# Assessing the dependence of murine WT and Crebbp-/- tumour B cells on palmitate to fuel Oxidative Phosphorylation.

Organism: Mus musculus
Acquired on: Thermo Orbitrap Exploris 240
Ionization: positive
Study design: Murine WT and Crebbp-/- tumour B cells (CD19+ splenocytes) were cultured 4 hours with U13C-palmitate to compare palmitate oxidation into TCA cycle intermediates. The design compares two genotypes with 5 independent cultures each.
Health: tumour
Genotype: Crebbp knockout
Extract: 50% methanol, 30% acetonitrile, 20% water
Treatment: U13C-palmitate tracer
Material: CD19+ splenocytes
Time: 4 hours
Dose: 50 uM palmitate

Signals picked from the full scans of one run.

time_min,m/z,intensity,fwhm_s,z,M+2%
7.81,359.162,1.0e5,6,-,-
7.81,394.353,8.7e4,6,-,-
7.81,110.060,7.1e4,41,-,-
7.81,406.223,7.1e4,18,-,-
7.81,286.238,7.0e4,72,-,-
7.81,170.081,5.9e4,17,-,-
7.82,477.162,4.4e5,6,-,-
7.82,171.076,2.5e5,10,-,-
7.82,323.175,2.4e5,8,-,-
7.82,461.184,2.1e5,5,-,-
7.82,340.154,2.1e5,6,-,-
7.82,529.287,1.0e5,12,-,-
7.82,252.049,8.1e4,29,-,-
7.82,80.050,7.2e4,23,-,-
7.82,353.087,5.8e4,7,-,-
7.82,314.269,5.8e4,13,-,-
7.82,82.053,5.6e4,19,-,-
7.84,148.074,1.1e6,7,1,-
7.84,380.146,8.8e5,11,1,5
7.84,293.146,8.8e5,8,1,-
7.84,315.128,7.2e5,9,1,-
7.84,185.032,4.2e5,11,-,-
7.84,152.032,3.0e5,9,-,-
7.84,225.054,2.2e5,10,-,-
7.84,542.181,2.0e5,8,-,-
7.84,315.115,1.7e5,8,-,-
7.84,131.047,1.3e5,9,-,-
7.84,526.203,1.2e5,8,-,-
7.84,388.129,1.1e5,7,-,-
7.84,188.092,1.1e5,48,-,-
7.84,257.165,8.1e4,36,-,-
7.84,168.113,7.8e4,85,-,-
7.84,143.082,7.5e4,31,-,-
7.84,265.118,7.0e4,42,-,-
7.84,493.108,6.8e4,4,-,-
7.84,175.133,6.7e4,25,-,-
7.84,420.638,6.7e4,10,-,-
7.84,634.272,6.4e4,18,-,-
7.84,688.114,5.5e4,6,-,-
7.84,448.193,5.5e4,17,-,-
7.85,147.073,8.8e5,6,-,-
7.85,212.089,5.7e5,21,-,-
7.85,151.048,3.5e5,10,-,-
7.85,447.170,1.1e5,12,-,-
7.85,405.173,6.9e4,16,-,-
7.87,194.085,1.2e6,5,-,-
7.87,146.092,2.8e5,7,-,-
7.87,463.146,1.9e5,8,-,-
7.87,152.093,1.8e5,10,-,-
7.87,317.077,1.4e5,7,-,-
7.87,538.163,9.2e4,19,-,-
7.87,339.170,7.5e4,18,-,-
7.87,328.202,6.1e4,24,-,-
7.87,369.020,5.6e4,5,-,-
7.89,516.122,9.4e4,9,-,-
7.89,485.128,9.2e4,6,-,-
7.89,104.107,8.7e4,22,-,-
7.89,134.058,7.3e4,11,-,-
7.89,147.087,6.8e4,10,-,-
7.89,242.158,6.0e4,21,-,-
7.89,181.122,6.0e4,42,-,-
7.89,302.139,5.8e4,13,-,-
7.89,512.187,5.6e4,7,-,-
7.90,301.099,1.2e5,7,-,-
7.90,323.094,1.1e5,6,-,-
7.90,528.165,9.3e4,6,-,-
7.90,294.134,5.8e4,19,-,-
7.92,301.112,1.5e5,6,-,-
7.92,116.034,1.5e5,9,-,-
7.92,449.131,1.0e5,6,-,-
7.92,287.084,7.3e4,6,-,-
7.92,435.115,6.8e4,5,-,-
7.92,169.097,5.8e4,17,-,-
7.93,155.043,6.7e5,6,-,-
7.93,344.149,6.5e5,8,1,-
7.93,87.055,5.0e5,8,-,-
7.93,192.138,2.2e5,87,-,-
7.93,388.113,2.2e5,8,-,-
7.93,303.061,1.1e5,6,-,-
7.93,88.039,8.0e4,6,-,-
7.93,287.096,7.1e4,6,-,-
7.93,279.130,5.9e4,4,-,-
7.95,177.025,3.6e5,8,-,-
7.95,134.064,3.5e5,7,1,-
7.95,581.140,3.0e5,9,1,-
7.95,106.077,2.1e5,4,-,-
7.95,366.131,1.3e5,7,-,-
7.95,158.081,8.9e4,23,-,-
7.95,241.216,8.5e4,18,-,-
7.95,117.102,7.2e4,24,-,-
7.95,212.034,5.9e4,13,-,-
7.96,118.086,7.8e5,17,-,-
7.96,576.193,9.0e4,8,-,-
7.96,514.149,7.9e4,6,-,-
7.96,76.076,6.8e4,23,-,-
7.96,524.088,6.4e4,7,-,-
7.96,349.118,6.1e4,17,-,-
7.96,365.106,5.9e4,9,-,-
7.96,394.353,5.8e4,18,-,-
7.98,370.052,6.5e5,13,1,-
7.98,637.136,5.0e5,17,1,-
7.98,426.048,2.9e5,15,-,-
7.98,695.134,1.4e5,8,-,-
7.98,349.068,1.0e5,10,-,-
7.98,212.139,7.0e4,4,-,-
7.98,353.087,6.4e4,10,-,-
7.99,186.124,6.3e5,6,-,-
7.99,113.090,2.1e5,146,-,-
7.99,448.030,6.5e4,12,-,-
8.01,392.035,1.0e5,8,-,-
8.01,291.069,8.5e4,12,-,-
8.01,478.092,6.3e4,6,-,-
8.02,148.060,3.7e5,6,-,-
8.02,301.143,1.9e5,9,-,-
8.02,227.139,6.0e4,33,-,-
8.04,146.980,7.9e4,23,-,-
8.04,730.267,6.7e4,8,-,-
8.05,655.155,1.9e5,10,1,-
8.05,89.070,1.3e5,9,-,-
8.07,107.081,1.2e6,9,-,-
8.07,108.084,3.7e5,8,-,-
8.07,352.055,2.7e5,12,-,-
8.07,486.281,2.0e5,10,1,-
8.07,318.169,1.9e5,9,-,-
8.07,309.089,1.9e5,8,-,-
8.07,136.062,1.4e5,20,-,-
8.07,326.108,7.2e4,7,-,-
8.07,346.038,6.8e4,7,-,-
8.07,323.145,6.2e4,13,-,-
8.07,76.021,6.1e4,7,-,-
8.08,194.118,1.4e6,10,-,-
8.08,150.067,8.6e5,4,-,-
8.08,186.124,6.2e5,6,-,-
8.08,637.157,2.7e5,7,1,-
8.08,312.105,2.5e5,11,-,-
8.08,677.137,1.1e5,10,-,-
8.08,209.154,6.7e4,23,-,-
8.08,262.144,6.4e4,18,-,-
8.10,152.074,5.1e5,3,-,-
8.10,615.175,4.2e5,7,1,11
8.10,104.073,1.4e5,6,-,-
8.10,179.048,1.1e5,8,-,-
8.10,752.249,7.4e4,8,-,-
8.10,523.192,7.0e4,9,-,-
8.10,875.205,6.9e4,17,-,-
8.10,289.139,6.2e4,36,-,-
8.10,84.081,6.1e4,23,-,-
8.10,77.023,5.9e4,10,-,-
8.10,334.087,5.9e4,11,-,-
8.12,664.117,1.4e6,14,1,7
8.12,541.161,7.8e5,11,1,8
8.12,311.101,3.5e5,10,-,-
8.12,313.108,2.3e5,11,-,-
8.12,306.075,2.3e5,8,-,-
8.12,332.562,1.7e5,14,-,-
8.12,329.174,1.6e5,7,-,-
8.12,177.033,1.0e5,11,-,-
8.12,98.060,8.9e4,17,-,-
8.12,258.153,7.2e4,27,-,-
8.12,653.122,6.1e4,5,-,-
8.12,73.791,5.8e4,14,-,-
8.13,194.118,1.5e6,4,-,-
8.13,118.086,1.1e6,18,1,-
8.13,212.103,6.3e5,13,-,-
8.13,153.077,4.8e5,4,-,-
8.13,123.055,1.8e5,66,-,-
8.13,212.108,1.2e5,12,-,-
8.13,541.148,1.2e5,16,-,-
8.13,101.060,9.0e4,9,-,-
8.13,185.117,7.5e4,18,-,-
8.13,132.077,5.9e4,6,-,-
8.13,272.113,5.8e4,11,-,-
8.13,669.133,5.7e4,13,-,-
8.15,346.047,2.3e5,13,-,-
8.15,686.099,1.6e5,12,-,-
8.15,493.092,1.0e5,7,-,-
8.15,563.143,1.0e5,11,-,-
8.15,125.071,7.8e4,18,-,-
8.15,98.071,7.6e4,22,-,-
8.15,333.083,7.3e4,12,-,-
8.16,184.073,1.0e6,6,-,-
8.16,147.092,3.1e5,200,-,-
8.16,168.069,2.0e5,15,-,-
8.16,212.139,1.7e5,28,-,-
8.16,361.183,1.3e5,9,-,-
8.16,674.150,1.1e5,15,-,-
8.16,238.107,8.0e4,27,-,-
8.16,363.191,6.9e4,13,-,-
8.16,224.092,5.8e4,6,-,-
8.18,148.056,2.5e5,5,-,-
8.18,768.123,1.7e5,9,1,-
8.18,212.080,1.3e5,14,-,-
8.18,194.031,1.2e5,8,-,-
8.18,92.071,1.1e5,28,-,-
8.18,345.084,9.2e4,11,-,-
8.18,226.180,9.2e4,8,-,-
8.18,321.097,6.8e4,6,-,-
8.18,388.197,6.3e4,21,-,-
8.18,215.158,6.0e4,36,-,-
8.18,193.095,5.9e4,25,-,-
